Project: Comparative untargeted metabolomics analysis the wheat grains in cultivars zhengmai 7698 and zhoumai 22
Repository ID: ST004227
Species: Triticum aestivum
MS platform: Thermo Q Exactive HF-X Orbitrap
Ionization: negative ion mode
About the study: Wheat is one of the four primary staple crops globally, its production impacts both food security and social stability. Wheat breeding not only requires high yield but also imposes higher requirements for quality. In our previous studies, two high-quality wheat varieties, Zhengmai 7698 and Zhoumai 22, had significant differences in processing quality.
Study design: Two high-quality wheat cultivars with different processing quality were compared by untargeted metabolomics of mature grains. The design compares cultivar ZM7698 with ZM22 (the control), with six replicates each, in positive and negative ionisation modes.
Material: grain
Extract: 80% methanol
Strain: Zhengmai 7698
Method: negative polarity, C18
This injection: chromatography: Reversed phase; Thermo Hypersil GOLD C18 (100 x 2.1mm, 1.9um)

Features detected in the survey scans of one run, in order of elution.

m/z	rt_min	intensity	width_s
577.2763	10.19	4.0e6	7
1010.4585	10.19	1.2e6	12
513.3101	10.19	1.0e6	5
378.9184	10.21	6.4e6	18
369.3005	10.21	2.0e6	5
645.2639	10.21	1.5e6	7
454.9273	10.21	1.4e6	17
577.3749	10.21	1.3e6	5
395.2780	10.21	1.0e6	5
792.8607	10.22	7.2e6	15
514.8933	10.22	4.5e6	17
582.8810	10.22	4.2e6	16
521.9136	10.22	3.5e6	17
327.2905	10.22	3.1e6	6
650.8686	10.22	3.0e6	15
928.8356	10.22	2.7e6	14
394.8906	10.22	2.3e6	17
981.5800	10.22	2.3e6	8
942.4708	10.22	1.7e6	13
562.8988	10.22	1.4e6	17
714.8444	10.22	1.3e6	14
630.8863	10.22	1.2e6	15
935.5746	10.22	1.2e6	8
1064.8103	10.22	1.1e6	13
860.8479	10.23	4.5e6	15
578.8691	10.23	2.4e6	16
718.8562	10.23	2.1e6	16
786.8433	10.23	1.4e6	16
313.2386	10.23	1.3e6	4
439.3219	10.23	1.1e6	5
325.2748	10.24	3.0e6	6
690.8795	10.24	1.3e6	14
397.3322	10.26	2.8e6	6
646.8569	10.26	1.6e6	15
362.9409	10.26	1.5e6	18
369.3373	10.27	2.8e6	9
510.8815	10.27	2.5e6	17
589.9014	10.28	3.3e6	17
657.8890	10.28	2.2e6	16
996.8229	10.28	1.7e6	14
